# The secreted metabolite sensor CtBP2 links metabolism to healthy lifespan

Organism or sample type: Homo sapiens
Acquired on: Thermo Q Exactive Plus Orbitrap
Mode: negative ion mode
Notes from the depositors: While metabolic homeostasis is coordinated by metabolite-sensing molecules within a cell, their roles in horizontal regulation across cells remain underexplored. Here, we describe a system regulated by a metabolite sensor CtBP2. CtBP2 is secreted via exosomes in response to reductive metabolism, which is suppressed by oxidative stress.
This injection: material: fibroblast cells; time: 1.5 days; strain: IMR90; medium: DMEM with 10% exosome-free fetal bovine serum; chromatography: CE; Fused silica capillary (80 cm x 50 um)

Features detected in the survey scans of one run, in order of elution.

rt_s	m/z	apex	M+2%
807	76.970	1.9e4	-
808	176.936	4.0e4	-
808	289.067	2.6e4	-
808	144.030	7.1e3	-
808	387.044	1.1e4	-
808	271.057	1.0e4	-
809	432.856	1.0e4	-
809	582.998	5.1e3	-
811	108.996	4.0e4	-
811	329.425	5.6e3	-
812	76.970	1.8e4	-
813	377.911	8.3e3	-
813	328.923	4.2e4	-
813	322.970	7.0e3	-
813	288.940	7.0e3	-
814	214.978	5.4e3	-
815	181.072	3.0e4	-
815	334.879	1.8e4	-
815	76.970	1.7e4	-
815	96.960	8.5e3	-
816	75.561	2.0e4	-
816	423.161	4.8e3	-
817	181.072	3.2e4	-
818	96.968	7.7e3	-
819	76.970	1.8e4	-
819	73.029	1.4e4	-
820	80.963	7.3e3	-
822	176.936	7.4e4	-
822	388.944	1.5e4	-
822	158.925	2.0e4	-
822	806.753	9.4e3	-
822	196.950	8.6e3	-
822	392.904	7.0e3	-
822	486.921	6.5e3	-
822	782.807	4.8e3	-
823	292.923	3.2e5	3
823	390.900	1.6e5	-
823	586.853	4.8e4	-
823	684.830	1.6e4	-
823	608.835	6.9e3	-
823	178.972	5.7e3	-
823	852.283	5.0e3	-
824	488.876	7.8e4	-
824	174.947	5.2e4	-
824	742.331	5.7e3	-
824	412.882	1.2e4	-
825	498.921	1.2e4	-
825	904.730	7.2e3	-
826	288.940	3.4e4	-
826	248.957	1.6e4	-
826	578.887	1.3e4	-
826	216.928	1.2e4	-
826	337.928	9.3e3	-
826	208.974	5.3e3	-
827	168.990	9.2e3	-
827	418.954	8.2e3	-
828	338.988	1.4e4	-
831	94.980	5.1e4	-
831	96.960	8.1e3	-
832	108.996	3.9e4	-
832	75.561	1.9e4	-
833	131.035	5.1e3	-
835	76.970	1.8e4	-
835	73.029	1.3e4	-
835	245.006	1.2e4	-
835	342.983	6.3e3	-
835	147.030	7.5e4	-
835	94.980	5.4e4	-
837	108.996	4.3e4	-
837	181.072	3.3e4	-
837	75.561	1.9e4	-
837	80.963	5.4e3	-
838	96.960	8.5e3	-
839	96.959	6.6e3	-
839	76.970	1.9e4	-
839	129.019	5.8e3	-
842	176.936	4.3e4	-
842	76.970	1.9e4	-
843	96.960	9.0e3	-
843	96.968	7.5e3	-
845	98.974	8.5e3	-
846	166.066	4.8e3	-
846	94.981	5.6e4	-
846	108.996	3.8e4	-
846	181.072	3.6e4	-
847	176.936	4.7e4	-
848	76.970	2.0e4	-
849	75.561	2.1e4	-
849	409.145	5.4e3	-
850	237.010	1.5e4	-
851	317.974	8.1e4	9
851	158.483	4.6e4	-
851	415.951	4.3e4	8
851	513.928	9.2e3	-
852	168.990	1.8e4	-
853	158.985	6.5e3	-
853	94.981	5.4e4	-
853	76.970	1.9e4	-
854	98.974	9.4e3	-
854	75.561	1.9e4	-
855	481.166	8.0e3	-
855	96.960	7.2e3	-
856	462.921	1.4e4	-
857	168.991	1.1e5	1
857	338.988	5.2e4	3
857	436.965	1.6e4	-
858	266.967	4.5e4	-
858	495.182	6.8e3	-
858	560.898	6.3e3	-
858	364.944	4.8e4	5
858	76.970	1.8e4	-
858	80.963	5.7e3	-
859	174.947	4.9e4	-
862	94.981	5.5e4	-
864	108.996	3.9e4	-
865	176.936	4.6e4	-
865	181.072	3.2e4	-
865	76.970	2.0e4	-
868	176.936	4.4e4	-
869	76.970	1.8e4	-
871	80.963	5.8e3	-
872	155.002	1.5e4	-
873	75.561	1.8e4	-
873	98.974	9.4e3	-
874	96.960	7.8e3	-
875	76.970	1.8e4	-
875	96.968	7.6e3	-
876	108.996	4.1e4	-
877	352.890	5.7e3	-
881	96.960	8.0e3	-
882	158.925	1.4e4	-
883	181.072	3.0e4	-
884	94.981	5.2e4	-
884	176.936	4.7e4	-
885	76.970	1.9e4	-
885	230.986	5.0e3	-
886	75.561	2.8e4	-
886	96.960	7.5e3	-
886	494.969	5.3e3	-
889	108.996	4.0e4	-
889	166.975	3.4e4	-
889	136.964	7.3e3	-
890	264.952	1.9e5	2
890	558.882	8.0e3	-
890	80.963	5.9e3	-
890	158.925	1.3e4	-
891	362.928	8.2e4	3
891	460.905	1.9e4	-
891	184.985	2.1e4	-
891	76.970	1.9e4	-
893	344.918	5.6e3	-
893	555.993	6.9e3	-
894	181.072	3.1e4	-
894	76.970	1.7e4	-
895	176.936	4.5e4	-
895	75.561	2.0e4	-
895	94.981	5.3e4	-
895	98.974	9.2e3	-
899	94.981	5.3e4	-
903	108.996	4.0e4	-
908	76.970	1.8e4	-
909	176.936	4.8e4	-
909	96.960	8.1e3	-
909	96.968	7.6e3	-
909	144.992	5.7e3	-
909	380.939	5.5e3	-
910	96.968	6.6e3	-
911	184.985	6.8e3	-
911	282.962	5.4e3	-
911	73.029	1.3e4	-
911	96.972	7.6e3	-
912	76.970	1.9e4	-
912	75.561	1.9e4	-
913	108.996	3.8e4	-
914	181.072	2.5e4	-
919	94.980	5.2e4	-
919	75.561	1.8e4	-
921	98.974	8.5e3	-
922	444.972	5.4e3	-
923	176.936	4.5e4	-
924	154.947	4.9e3	-
925	158.925	1.4e4	-
925	166.066	5.2e3	-
925	98.974	9.3e3	-
927	176.936	4.7e4	-
927	478.916	6.2e3	-
927	105.019	5.0e3	-
928	184.985	3.5e4	-
928	380.939	2.4e4	-
929	282.962	2.3e4	-
929	96.960	7.4e3	-
929	370.978	5.4e3	-
930	98.974	8.7e3	-
931	76.970	2.0e4	-
931	158.925	1.1e4	-
932	96.968	7.2e3	-
934	176.936	3.6e4	-
936	181.072	2.2e4	-
937	158.925	1.2e4	-
938	236.902	1.2e4	-
